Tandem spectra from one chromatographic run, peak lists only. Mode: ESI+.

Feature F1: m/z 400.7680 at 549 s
184.0732 (100%); 211.9314 (15%); 224.0344 (19%); 231.0880 (13%); 256.0049 (13%);
339.2275 (14%); 346.8836 (15%); 354.9915 (15%); 355.2162 (25%); 368.3507 (15%);
371.2614 (30%); 378.7575 (18%); 379.7485 (15%); 380.2574 (22%); 387.7629 (24%);
388.2561 (18%); 389.2526 (60%); 389.7548 (19%); 390.7525 (18%); 393.2847 (15%);
398.4191 (14%); 399.2516 (33%)

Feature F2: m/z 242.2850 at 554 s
85.1018 (6%); 153.8655 (10%); 174.8975 (8%); 178.9557 (5%); 211.0703 (5%);
225.0463 (7%); 238.9168 (6%); 242.2872 (100%)

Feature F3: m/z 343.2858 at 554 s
163.0672 (13%); 183.9953 (6%); 184.0420 (7%); 184.0751 (91%); 210.2214 (8%);
256.2631 (15%); 257.2702 (9%); 258.7625 (10%); 264.2064 (7%); 264.2731 (100%);
265.2752 (8%); 284.8185 (10%); 285.9126 (7%); 295.8682 (6%); 295.8983 (7%);
301.1398 (7%); 315.0965 (5%); 319.0091 (6%); 320.1309 (14%); 341.2220 (7%);
341.2663 (7%); 343.2862 (45%)

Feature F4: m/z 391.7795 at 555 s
115.9607 (13%); 133.0700 (13%); 180.9575 (30%); 198.9678 (19%); 252.0859 (15%);
258.0428 (19%); 266.1507 (14%); 269.1081 (15%); 337.1965 (15%); 343.1927 (22%);
362.2605 (37%); 362.7552 (28%); 371.2344 (17%); 371.2675 (100%); 371.4456 (20%);
371.7703 (69%); 372.2506 (14%); 374.7725 (15%); 380.2731 (68%); 380.7779 (45%);
381.7715 (13%); 389.2637 (18%)

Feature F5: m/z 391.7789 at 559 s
86.0966 (22%); 135.0183 (15%); 154.9372 (12%); 180.9597 (22%); 198.9686 (15%);
248.1475 (14%); 253.1437 (15%); 258.0313 (16%); 264.2372 (15%); 264.2678 (29%);
265.2817 (17%); 286.2561 (12%); 298.0316 (13%); 358.1126 (12%); 362.2558 (46%);
371.2688 (100%); 371.7650 (81%); 372.2750 (31%); 380.2703 (68%); 381.3035 (17%);
388.7243 (13%); 389.2740 (15%)

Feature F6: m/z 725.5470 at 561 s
86.0932 (8%); 91.0574 (7%); 121.1027 (9%); 146.9826 (8%); 179.0349 (8%);
184.0719 (35%); 264.2661 (26%); 274.0931 (13%); 292.1039 (14%); 361.2766 (49%);
364.2657 (16%); 491.1678 (8%); 542.4909 (38%); 543.4922 (20%); 583.5051 (17%);
584.5012 (9%); 585.5110 (9%); 666.4917 (39%); 667.4786 (14%); 722.5691 (9%);
723.0481 (23%); 725.5530 (100%)

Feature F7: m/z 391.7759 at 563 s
124.0258 (14%); 136.9317 (18%); 184.0745 (11%); 195.1204 (17%); 216.9829 (12%);
248.1531 (19%); 251.8847 (9%); 252.1523 (10%); 253.1461 (14%); 258.0389 (13%);
264.2684 (11%); 348.2605 (10%); 356.6577 (9%); 362.1951 (9%); 362.2573 (31%);
371.2634 (78%); 371.7645 (38%); 372.1927 (9%); 374.4337 (11%); 380.2391 (10%);
380.2722 (100%); 380.7704 (10%)

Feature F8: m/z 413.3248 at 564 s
93.0753 (4%); 136.9304 (5%); 180.9571 (6%); 198.9699 (10%); 216.9866 (4%);
263.0023 (4%); 264.2715 (5%); 358.2525 (5%); 362.2561 (12%); 362.7701 (5%);
371.2665 (25%); 371.7679 (24%); 380.2330 (4%); 380.2726 (25%); 380.7648 (5%);
380.9924 (4%); 381.2711 (13%); 386.2507 (5%); 389.2786 (10%); 390.7598 (4%);
392.1336 (4%); 413.3278 (100%)

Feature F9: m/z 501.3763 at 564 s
140.0690 (9%); 168.0280 (7%); 205.1817 (6%); 211.0208 (8%); 264.2689 (6%);
312.3401 (6%); 332.7148 (6%); 374.7921 (6%); 380.2692 (7%); 391.7697 (7%);
399.2417 (7%); 417.3039 (6%); 418.1680 (6%); 446.2050 (6%); 446.2470 (8%);
459.8334 (9%); 464.7761 (9%); 465.2253 (6%); 487.3701 (8%); 498.4839 (8%);
499.2438 (10%); 501.3750 (100%)

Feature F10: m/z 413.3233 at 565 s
80.9456 (6%); 162.9461 (4%); 180.9529 (5%); 198.9657 (5%); 231.0517 (4%);
253.1500 (4%); 264.2653 (8%); 270.1608 (8%); 339.2231 (4%); 362.2671 (11%);
371.2627 (43%); 371.7641 (20%); 372.2673 (12%); 372.7849 (6%); 372.9750 (4%);
380.2732 (15%); 380.7755 (16%); 381.2710 (4%); 390.2375 (4%); 403.2706 (4%);
411.7798 (4%); 413.3262 (100%)

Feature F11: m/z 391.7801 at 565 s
90.9756 (14%); 104.1048 (16%); 133.0864 (20%); 169.0145 (17%); 180.9502 (14%);
195.0909 (13%); 195.1268 (44%); 198.9674 (14%); 248.1495 (12%); 258.0423 (17%);
264.2711 (30%); 270.1539 (12%); 362.2631 (20%); 371.2123 (12%); 371.2662 (100%);
371.7393 (17%); 371.7764 (21%); 372.2058 (15%); 372.2776 (23%); 380.2713 (83%);
380.7765 (28%); 389.7548 (15%)

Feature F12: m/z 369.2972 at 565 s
154.9375 (4%); 162.9498 (5%); 168.9802 (3%); 169.9872 (6%); 180.9666 (4%);
184.0674 (5%); 198.9651 (7%); 210.9211 (5%); 216.9778 (10%); 248.1416 (6%);
258.0470 (7%); 264.9505 (5%); 265.2795 (6%); 278.0698 (6%); 308.0972 (3%);
310.1030 (5%); 310.9509 (9%); 312.2151 (3%); 335.0925 (3%); 351.0457 (3%);
362.2652 (8%); 369.2976 (100%)

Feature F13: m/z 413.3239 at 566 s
162.9079 (3%); 162.9502 (4%); 184.0778 (4%); 222.0291 (4%); 228.9772 (3%);
232.8598 (3%); 258.0426 (6%); 337.2063 (5%); 345.2091 (4%); 349.3189 (4%);
362.2517 (6%); 362.9377 (3%); 363.2086 (4%); 371.2653 (27%); 371.7682 (18%);
380.2747 (13%); 380.3931 (3%); 381.2754 (5%); 389.2760 (5%); 391.7912 (5%);
411.7841 (3%); 413.3237 (100%)

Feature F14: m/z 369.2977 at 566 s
86.0968 (5%); 90.9765 (5%); 117.0899 (5%); 162.9468 (7%); 181.1373 (5%);
181.9508 (8%); 189.0751 (5%); 211.9224 (7%); 217.9864 (6%); 239.1471 (5%);
261.1517 (4%); 265.2718 (4%); 266.8515 (4%); 292.2205 (6%); 308.1679 (4%);
321.8219 (7%); 343.8975 (7%); 352.3570 (4%); 357.8239 (7%); 362.7685 (6%);
365.2405 (6%); 369.2961 (100%)

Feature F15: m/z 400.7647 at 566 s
80.9483 (20%); 184.0742 (100%); 198.9718 (15%); 255.9818 (13%); 310.0339 (13%);
337.2073 (27%); 339.2160 (17%); 357.2346 (23%); 359.1297 (14%); 371.2546 (13%);
371.9256 (17%); 372.2607 (15%); 379.2585 (22%); 379.7661 (13%); 380.2503 (16%);
380.4484 (17%); 381.2209 (17%); 387.7544 (13%); 388.2529 (25%); 389.2583 (58%);
389.7598 (45%); 390.2487 (28%)

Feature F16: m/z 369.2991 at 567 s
105.0470 (3%); 115.9620 (4%); 140.8958 (3%); 168.0397 (4%); 216.9859 (3%);
240.0348 (3%); 242.0749 (3%); 256.2612 (3%); 264.2608 (4%); 276.8738 (3%);
308.1666 (3%); 314.9734 (3%); 315.9552 (3%); 319.8432 (5%); 321.8206 (3%);
343.0822 (4%); 348.7094 (4%); 361.3788 (3%); 362.2547 (6%); 362.6924 (4%);
367.2826 (5%); 369.2983 (100%)

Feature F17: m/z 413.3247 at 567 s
198.9657 (17%); 200.9627 (6%); 216.9763 (8%); 234.0662 (14%); 248.1506 (6%);
268.0682 (6%); 270.1214 (7%); 271.1491 (8%); 339.2215 (10%); 340.2378 (7%);
362.2609 (21%); 371.2671 (74%); 371.7657 (39%); 372.2746 (7%); 380.2364 (7%);
380.2733 (27%); 380.7669 (16%); 381.2719 (6%); 389.2736 (12%); 389.7669 (7%);
411.4649 (7%); 413.3254 (100%)

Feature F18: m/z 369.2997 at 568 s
86.0984 (6%); 158.0649 (6%); 180.9577 (8%); 184.0766 (11%); 185.8932 (7%);
198.9723 (6%); 258.0320 (6%); 259.0104 (6%); 261.3170 (6%); 265.2763 (10%);
281.8772 (6%); 287.9119 (7%); 300.9254 (8%); 325.0857 (7%); 325.1289 (6%);
327.8279 (6%); 331.1258 (6%); 345.3560 (8%); 357.2384 (7%); 362.2610 (6%);
362.7587 (6%); 369.3030 (100%)

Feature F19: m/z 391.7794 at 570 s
95.0697 (20%); 135.9454 (14%); 149.0137 (13%); 162.9482 (13%); 180.9557 (14%);
184.0747 (31%); 214.7640 (20%); 214.9159 (12%); 216.9922 (15%); 258.0050 (12%);
331.2358 (13%); 337.7180 (12%); 351.7405 (14%); 362.2644 (28%); 371.2640 (100%);
371.7674 (41%); 380.2745 (69%); 380.9288 (15%); 381.2576 (20%); 389.2448 (30%);
389.2903 (32%); 389.7802 (13%)

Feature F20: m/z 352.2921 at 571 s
75.0242 (4%); 85.0974 (6%); 86.0951 (8%); 109.0944 (7%); 111.1157 (4%);
113.0762 (3%); 120.0506 (3%); 124.9987 (9%); 158.9026 (3%); 165.1554 (3%);
184.0728 (100%); 185.0676 (4%); 239.2365 (9%); 264.2652 (60%); 265.2682 (7%);
265.3037 (4%); 276.1049 (4%); 331.2076 (3%); 331.2889 (6%); 332.3256 (8%);
343.2823 (33%); 343.7856 (24%)

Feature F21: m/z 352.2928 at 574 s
85.1028 (6%); 95.0206 (4%); 96.0799 (4%); 125.0007 (6%); 140.9847 (4%);
184.0488 (4%); 184.0741 (100%); 186.0778 (3%); 194.1887 (3%); 256.2678 (15%);
263.9516 (3%); 264.2687 (56%); 265.2730 (13%); 313.2875 (6%); 327.0520 (3%);
331.2980 (5%); 340.4003 (3%); 343.2842 (5%); 343.3044 (5%); 343.7948 (20%)

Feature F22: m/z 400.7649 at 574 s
121.1034 (17%); 149.0075 (16%); 159.0529 (17%); 163.0175 (20%); 173.1811 (15%);
184.0742 (100%); 229.0259 (15%); 258.0111 (15%); 271.0152 (19%); 331.2191 (15%);
334.8124 (14%); 355.2175 (24%); 359.2490 (16%); 371.2470 (15%); 377.7361 (15%);
379.7595 (17%); 380.0044 (15%); 380.2357 (17%); 387.7343 (16%); 388.2664 (16%);
389.2539 (67%); 389.7617 (31%)

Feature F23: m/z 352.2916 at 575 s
79.0555 (4%); 83.0844 (4%); 99.1163 (4%); 109.1034 (4%); 118.0698 (3%);
145.1087 (3%); 162.9087 (4%); 177.1104 (4%); 184.0728 (100%); 185.0716 (4%);
256.2644 (4%); 264.2693 (44%); 265.2754 (7%); 265.3250 (5%); 287.2278 (4%);
293.7330 (3%); 295.2801 (3%); 331.2989 (5%); 332.1823 (4%); 337.2043 (4%);
343.2872 (6%); 343.7826 (6%)

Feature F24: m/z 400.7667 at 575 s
142.9810 (15%); 184.0729 (64%); 261.1517 (13%); 294.1574 (15%); 331.2196 (20%);
339.2176 (13%); 355.8217 (13%); 357.2294 (19%); 362.2557 (14%); 371.7515 (14%);
379.2462 (14%); 379.7516 (19%); 380.2523 (33%); 380.7574 (13%); 388.2478 (18%);
389.2588 (100%); 389.7677 (21%); 390.2486 (13%); 391.2516 (14%); 392.2781 (13%);
398.7708 (14%); 400.7681 (15%)

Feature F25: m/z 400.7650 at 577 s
113.9642 (18%); 170.0158 (17%); 182.0118 (15%); 184.0734 (100%); 212.0698 (16%);
235.9980 (21%); 277.0171 (17%); 339.2145 (17%); 371.2475 (28%); 372.2382 (15%);
378.7537 (23%); 379.2523 (21%); 380.7762 (19%); 381.2587 (17%); 382.2571 (21%);
383.1716 (19%); 388.2636 (25%); 389.2519 (73%); 389.7436 (20%); 390.2613 (40%);
390.7630 (18%); 398.7648 (27%)

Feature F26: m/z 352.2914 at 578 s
83.0758 (4%); 85.1020 (3%); 86.0989 (3%); 103.0530 (3%); 109.1025 (4%);
124.9983 (6%); 140.8927 (4%); 176.9098 (3%); 178.9370 (4%); 184.0727 (100%);
185.0769 (4%); 186.0722 (3%); 219.9290 (4%); 264.1021 (4%); 264.1959 (3%);
264.2662 (26%); 265.2709 (12%); 265.8792 (4%); 331.3034 (5%); 336.2850 (4%);
343.2851 (23%); 343.7943 (6%)

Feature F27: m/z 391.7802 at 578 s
162.9447 (38%); 163.9525 (11%); 172.9490 (12%); 176.8739 (10%); 198.9696 (13%);
217.9886 (18%); 258.0406 (39%); 262.1521 (21%); 264.2643 (25%); 276.0569 (15%);
292.8425 (12%); 339.2300 (13%); 362.2692 (18%); 370.7878 (14%); 371.2648 (64%);
371.7336 (14%); 371.7707 (26%); 371.8155 (12%); 372.2762 (11%); 373.2662 (12%);
380.2690 (100%); 384.2517 (11%)

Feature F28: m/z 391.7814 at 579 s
107.0918 (12%); 154.9487 (13%); 180.9588 (18%); 181.9642 (12%); 196.9288 (12%);
228.9812 (12%); 255.1522 (19%); 261.1510 (13%); 264.2726 (24%); 279.1633 (12%);
296.2126 (14%); 331.2231 (19%); 362.2657 (28%); 371.2664 (100%); 371.7691 (28%);
372.2786 (14%); 373.2540 (28%); 380.2365 (22%); 380.2745 (61%); 380.7593 (20%);
381.2755 (24%); 391.7811 (12%)

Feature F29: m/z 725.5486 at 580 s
86.0994 (11%); 125.0015 (12%); 129.0595 (10%); 146.9832 (8%); 184.0745 (80%);
203.1810 (15%); 264.2781 (10%); 274.0952 (32%); 279.2697 (8%); 292.0967 (12%);
361.2723 (42%); 364.2629 (11%); 520.5161 (16%); 542.4906 (61%); 543.4977 (16%);
562.7704 (10%); 583.5077 (10%); 621.9884 (9%); 666.4877 (49%); 722.5635 (13%);
723.0665 (9%); 725.5500 (100%)

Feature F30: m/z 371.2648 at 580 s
95.0852 (56%); 129.0574 (51%); 157.1113 (100%); 172.9549 (53%); 180.9522 (60%);
184.0569 (42%); 185.0378 (51%); 212.1441 (51%); 216.9864 (91%); 240.0404 (53%);
241.0376 (53%); 250.7850 (49%); 250.8525 (58%); 258.0452 (58%); 264.2603 (79%);
285.8939 (53%); 291.8467 (51%); 300.9379 (60%); 320.8743 (63%); 362.2567 (77%);
363.0041 (84%); 369.3015 (51%)

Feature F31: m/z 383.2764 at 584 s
143.0144 (12%); 156.9445 (14%); 162.9354 (11%); 176.9015 (8%); 221.0303 (10%);
239.0984 (9%); 295.7888 (5%); 296.3295 (9%); 312.1932 (10%); 312.8350 (13%);
313.2091 (12%); 316.8639 (8%); 327.0654 (8%); 330.2040 (12%); 335.0526 (14%);
339.2140 (13%); 359.9705 (11%); 362.8166 (8%); 372.2797 (8%); 383.2792 (100%)

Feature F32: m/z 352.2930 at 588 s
85.1027 (4%); 86.0928 (6%); 95.0140 (15%); 125.0009 (17%); 164.9857 (5%);
179.0240 (8%); 184.0312 (8%); 184.0738 (100%); 185.0727 (10%); 190.9471 (4%);
205.0483 (5%); 256.2646 (11%); 264.2720 (56%); 265.2733 (17%); 266.2759 (7%);
307.1088 (5%); 331.2955 (25%); 342.2943 (6%); 343.2895 (19%); 343.7877 (17%);
343.8148 (7%); 352.2911 (7%)

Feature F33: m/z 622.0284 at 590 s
125.9905 (5%); 226.0280 (10%); 243.9436 (7%); 289.9460 (7%); 307.9495 (5%);
318.9436 (7%); 329.9651 (6%); 331.9487 (10%); 337.2328 (6%); 340.8281 (5%);
351.9597 (6%); 352.9437 (5%); 380.7752 (6%); 437.9609 (7%); 446.2206 (5%);
447.6889 (5%); 477.9773 (7%); 483.1705 (5%); 525.7098 (7%); 540.0062 (10%);
619.3684 (19%); 622.0236 (100%)

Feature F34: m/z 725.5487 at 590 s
123.0811 (11%); 161.1438 (9%); 184.0734 (95%); 185.0810 (10%); 225.7644 (11%);
252.2645 (12%); 264.2659 (32%); 274.0960 (40%); 283.2751 (10%); 292.0999 (15%);
361.2805 (28%); 364.2549 (11%); 484.2805 (13%); 520.5005 (9%); 542.4870 (35%);
542.5327 (11%); 543.5054 (10%); 666.4797 (48%); 667.4846 (23%); 722.5770 (14%);
723.0551 (12%); 725.5536 (100%)

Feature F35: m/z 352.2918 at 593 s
83.0844 (7%); 125.0003 (15%); 125.1362 (7%); 153.0240 (12%); 176.9436 (7%);
183.8233 (13%); 184.0717 (100%); 185.0754 (11%); 239.9112 (7%); 256.2639 (30%);
258.9756 (7%); 264.2692 (68%); 265.2720 (19%); 266.8380 (9%); 288.8595 (11%);
310.9027 (11%); 311.1692 (8%); 314.2959 (10%); 315.7593 (10%); 343.2861 (12%);
344.2901 (8%); 349.3028 (10%)

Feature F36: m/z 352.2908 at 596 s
83.0846 (11%); 117.0742 (8%); 121.0999 (6%); 121.9448 (5%); 124.9998 (10%);
132.0952 (4%); 135.1123 (7%); 147.0825 (5%); 170.9394 (5%); 184.0739 (100%);
185.0747 (8%); 186.0865 (7%); 264.2173 (5%); 264.2702 (72%); 265.2670 (8%);
281.8781 (5%); 315.2285 (4%); 322.9213 (6%); 331.3081 (13%); 332.3036 (9%);
343.2866 (9%); 343.7890 (9%)

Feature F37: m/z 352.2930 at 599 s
82.0648 (8%); 86.0945 (7%); 95.0148 (7%); 97.0345 (7%); 123.1189 (10%);
175.0248 (6%); 184.0742 (100%); 185.0763 (18%); 188.1340 (11%); 239.2380 (15%);
240.0022 (10%); 257.2635 (7%); 264.2708 (57%); 265.2729 (19%); 293.1260 (6%);
309.2464 (8%); 309.8329 (6%); 325.8166 (10%); 328.8915 (6%); 331.3083 (25%);
343.2815 (8%); 343.8150 (14%)

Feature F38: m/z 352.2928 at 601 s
85.0994 (6%); 86.0988 (5%); 111.0600 (5%); 117.0706 (7%); 124.9978 (11%);
184.0362 (13%); 184.0731 (100%); 185.0755 (5%); 220.9952 (5%); 256.2678 (7%);
264.2678 (86%); 265.2693 (11%); 266.2501 (5%); 266.2740 (8%); 307.9598 (4%);
313.2974 (6%); 331.3059 (15%); 332.7583 (6%); 343.2855 (27%); 343.7923 (33%);
349.2935 (7%); 350.2507 (5%)

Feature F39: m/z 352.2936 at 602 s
75.0240 (6%); 81.0706 (7%); 86.0977 (16%); 97.0320 (8%); 113.0794 (7%);
117.0739 (16%); 121.0564 (10%); 123.1161 (11%); 158.9040 (6%); 184.0750 (100%);
185.0743 (14%); 238.1150 (7%); 239.2421 (7%); 245.1053 (8%); 264.2702 (63%);
265.2692 (14%); 327.8573 (7%); 331.2589 (15%); 331.3020 (30%); 343.1868 (10%);
343.2879 (47%); 343.7867 (11%)

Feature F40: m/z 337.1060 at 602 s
80.9449 (15%); 100.1121 (13%); 107.0813 (8%); 138.0454 (13%); 169.0373 (11%);
170.1534 (5%); 186.8760 (13%); 239.9042 (10%); 272.8378 (8%); 294.1750 (7%);
296.1871 (9%); 303.1979 (15%); 304.2361 (8%); 310.8481 (6%); 313.0934 (12%);
313.2082 (8%); 321.1651 (9%); 331.2151 (42%); 334.8686 (14%); 335.2093 (8%);
335.2590 (9%); 337.1067 (100%)

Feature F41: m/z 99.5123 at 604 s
88.0192 (78%); 97.0085 (100%); 97.0285 (32%)

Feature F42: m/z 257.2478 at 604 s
75.0436 (15%); 85.0995 (12%); 103.0736 (10%); 115.0730 (11%); 121.0840 (9%);
122.1067 (7%); 133.9762 (14%); 153.1234 (5%); 159.1387 (11%); 192.8903 (13%);
204.1720 (12%); 233.8921 (9%); 233.9344 (14%); 251.8603 (11%); 252.7723 (5%);
257.2440 (100%)

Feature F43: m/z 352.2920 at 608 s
75.0268 (18%); 82.0706 (12%); 89.1266 (8%); 93.0694 (7%); 98.9777 (7%);
117.0730 (14%); 128.0581 (7%); 141.1053 (9%); 184.0737 (100%); 213.9120 (7%);
239.2303 (10%); 264.2702 (72%); 278.3455 (7%); 283.2680 (7%); 313.3070 (7%);
330.8271 (7%); 331.2979 (17%); 332.3008 (11%); 343.2863 (61%); 343.7894 (10%);
345.1903 (7%); 349.3159 (12%)

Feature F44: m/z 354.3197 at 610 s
85.0449 (5%); 93.0721 (6%); 95.0159 (5%); 101.0755 (8%); 117.0681 (5%);
149.1008 (9%); 154.1188 (6%); 184.0737 (100%); 185.0713 (5%); 224.1708 (6%);
247.2405 (5%); 256.2619 (15%); 264.2704 (31%); 265.2748 (10%); 294.2329 (5%);
331.3077 (22%); 332.3057 (15%); 340.2441 (5%); 343.2794 (24%); 343.7902 (11%);
344.2659 (5%); 354.3185 (27%)

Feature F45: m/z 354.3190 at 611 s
86.0971 (9%); 109.1041 (12%); 111.0627 (10%); 115.0467 (8%); 117.0769 (15%);
125.0000 (10%); 131.0876 (11%); 176.9106 (9%); 184.0740 (100%); 256.2649 (12%);
264.2675 (62%); 265.2746 (23%); 291.2600 (9%); 308.2390 (11%); 308.8061 (10%);
313.2996 (8%); 321.8232 (8%); 331.3000 (53%); 332.3161 (14%); 343.2961 (32%);
343.7827 (28%); 354.3202 (32%)

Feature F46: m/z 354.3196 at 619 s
77.0054 (13%); 93.0380 (8%); 107.0508 (8%); 131.0905 (7%); 132.0866 (10%);
184.0727 (100%); 185.0773 (7%); 208.2097 (8%); 239.2390 (13%); 251.2768 (8%);
264.2693 (81%); 265.2254 (23%); 265.9067 (7%); 267.2828 (9%); 315.7481 (12%);
317.0444 (14%); 330.8327 (10%); 331.3037 (37%); 332.3156 (12%); 343.7930 (8%);
344.2802 (12%); 354.3170 (13%)

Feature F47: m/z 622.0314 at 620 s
83.0886 (5%); 125.9901 (6%); 251.1897 (4%); 276.9329 (4%); 311.9458 (6%);
349.9668 (4%); 352.9465 (8%); 361.2737 (4%); 413.9603 (5%); 413.9929 (6%);
476.0032 (6%); 477.2457 (4%); 498.0501 (6%); 539.8560 (4%); 540.0093 (6%);
558.0189 (6%); 569.5571 (5%); 606.3930 (4%); 618.9991 (4%); 619.3634 (17%);
620.3931 (6%); 622.0292 (100%)

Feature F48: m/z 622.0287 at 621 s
204.1575 (4%); 211.0147 (5%); 212.9153 (6%); 245.9371 (7%); 334.8815 (4%);
373.7744 (4%); 404.6522 (4%); 413.9740 (6%); 429.6925 (4%); 455.9797 (6%);
475.9889 (9%); 476.9927 (4%); 477.9995 (6%); 516.3719 (4%); 540.0087 (12%);
540.9977 (4%); 542.3186 (4%); 580.2628 (5%); 600.6954 (4%); 619.3586 (14%);
620.3669 (6%); 622.0292 (100%)

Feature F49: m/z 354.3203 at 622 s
75.0238 (10%); 109.0983 (11%); 123.1200 (12%); 125.0010 (21%); 131.0892 (21%);
132.0886 (12%); 143.9975 (10%); 166.0628 (12%); 184.0741 (79%); 225.1053 (10%);
239.2152 (10%); 256.2258 (11%); 256.2615 (29%); 264.2675 (100%); 265.1604 (10%);
265.2736 (18%); 313.2898 (27%); 327.2368 (18%); 331.3036 (79%); 332.3036 (12%);
343.2835 (26%); 343.7882 (10%)

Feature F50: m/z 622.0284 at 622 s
172.9653 (3%); 224.1646 (4%); 232.9231 (4%); 235.1753 (4%); 243.9433 (5%);
250.9167 (3%); 285.9559 (3%); 289.0186 (4%); 289.9547 (4%); 329.9623 (7%);
334.9543 (3%); 396.9507 (3%); 403.2402 (4%); 437.8750 (4%); 452.6935 (3%);
455.9750 (7%); 505.1752 (3%); 509.6973 (3%); 540.0060 (9%); 619.3673 (12%);
620.3513 (6%); 622.0263 (100%)

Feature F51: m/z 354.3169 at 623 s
107.0563 (9%); 111.1171 (7%); 117.0749 (7%); 134.9733 (8%); 184.0726 (100%);
185.0793 (10%); 239.2407 (8%); 247.0729 (7%); 255.2417 (8%); 257.2626 (8%);
264.2689 (39%); 265.2740 (10%); 266.2795 (9%); 299.8799 (6%); 313.2940 (9%);
322.2639 (9%); 331.3027 (12%); 332.2996 (9%); 343.2903 (14%); 343.7928 (11%);
344.2975 (7%); 354.3175 (21%)

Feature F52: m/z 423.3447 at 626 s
133.0984 (6%); 134.9711 (5%); 151.1438 (4%); 169.8648 (7%); 184.0737 (6%);
202.9703 (7%); 232.9924 (5%); 255.0818 (6%); 279.1476 (5%); 280.8665 (5%);
300.1599 (7%); 325.1573 (5%); 337.1473 (7%); 355.7841 (5%); 357.2458 (6%);
380.9207 (7%); 382.1634 (5%); 390.2658 (8%); 394.7340 (5%); 420.8744 (5%);
421.6910 (5%); 423.3474 (100%)

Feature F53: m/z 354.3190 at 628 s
86.0938 (11%); 93.0360 (11%); 124.9956 (10%); 149.1004 (14%); 184.0747 (100%);
185.0329 (9%); 185.0742 (9%); 236.8762 (9%); 257.2659 (11%); 264.2650 (44%);
267.2937 (10%); 276.2529 (18%); 287.2277 (8%); 289.9990 (18%); 298.3477 (15%);
313.2869 (21%); 331.2490 (9%); 331.3037 (36%); 332.2969 (21%); 343.2849 (43%);
350.3095 (10%); 354.3184 (50%)

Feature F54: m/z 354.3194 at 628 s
75.0264 (12%); 125.0017 (10%); 130.1212 (8%); 149.0527 (8%); 149.0971 (15%);
176.9208 (7%); 184.0722 (100%); 193.1617 (9%); 213.0473 (9%); 217.1437 (12%);
264.2695 (37%); 265.2705 (15%); 287.2243 (7%); 287.9475 (9%); 303.2675 (7%);
310.3110 (7%); 313.2939 (19%); 331.3124 (12%); 332.2974 (22%); 332.9846 (9%);
343.2888 (23%); 343.6719 (11%)

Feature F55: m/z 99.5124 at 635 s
88.0204 (28%); 92.9530 (29%); 96.0108 (30%); 97.0102 (100%)

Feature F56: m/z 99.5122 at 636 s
74.9358 (21%); 88.0059 (38%); 91.0836 (14%); 96.9680 (25%); 97.0091 (100%)

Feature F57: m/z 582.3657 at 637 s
82.0321 (3%); 87.0436 (4%); 107.0195 (3%); 107.0713 (3%); 123.0481 (3%);
217.9570 (3%); 229.1332 (4%); 230.1252 (4%); 287.1959 (4%); 420.7672 (5%);
437.7530 (4%); 458.2773 (3%); 478.2742 (4%); 479.2859 (4%); 538.8481 (4%);
557.3069 (6%); 559.3577 (5%); 559.8607 (6%); 579.9028 (6%); 580.3882 (21%);
580.5612 (3%); 582.3677 (100%)

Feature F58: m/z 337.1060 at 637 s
80.9476 (12%); 190.9012 (5%); 194.9930 (5%); 213.0526 (11%); 216.7986 (11%);
221.1249 (11%); 260.0995 (11%); 274.8239 (9%); 288.8415 (8%); 294.0036 (7%);
310.8501 (8%); 333.8694 (8%); 335.1409 (8%); 337.1050 (100%)

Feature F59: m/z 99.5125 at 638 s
78.9892 (13%); 89.0011 (18%); 97.0092 (100%)

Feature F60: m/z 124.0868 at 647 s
115.9602 (11%); 124.0858 (100%)

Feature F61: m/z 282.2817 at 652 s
96.0785 (14%); 116.9741 (10%); 126.9686 (13%); 128.9785 (6%); 220.8658 (6%);
233.9087 (12%); 240.8829 (9%); 242.2869 (10%); 243.8880 (11%); 249.8866 (13%);
256.8881 (8%); 258.8900 (14%); 259.9021 (8%); 261.8638 (10%); 261.8961 (9%);
265.2644 (5%); 279.8869 (9%); 279.9215 (14%); 282.2783 (100%)

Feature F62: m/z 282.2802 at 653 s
85.0282 (9%); 96.0808 (10%); 97.1017 (21%); 102.0879 (12%); 140.0326 (9%);
149.1320 (9%); 170.1473 (9%); 192.9538 (6%); 207.8930 (13%); 210.8812 (18%);
218.9128 (7%); 220.8547 (8%); 225.9046 (8%); 228.9015 (8%); 233.9006 (17%);
243.2921 (11%); 243.8871 (7%); 282.2821 (100%)

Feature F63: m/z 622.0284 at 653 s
117.0911 (4%); 163.0974 (4%); 185.9774 (4%); 242.9394 (4%); 243.8181 (4%);
247.9147 (4%); 248.8184 (6%); 269.9377 (5%); 271.9305 (4%); 286.8236 (4%);
308.0755 (5%); 321.8772 (4%); 335.1899 (5%); 461.2570 (4%); 475.9829 (4%);
540.0001 (12%); 549.0239 (8%); 552.5512 (4%); 618.8511 (4%); 619.3634 (17%);
619.5812 (4%); 622.0286 (100%)

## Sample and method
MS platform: maXis
Run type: blank
Data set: CalTech murine model autism study
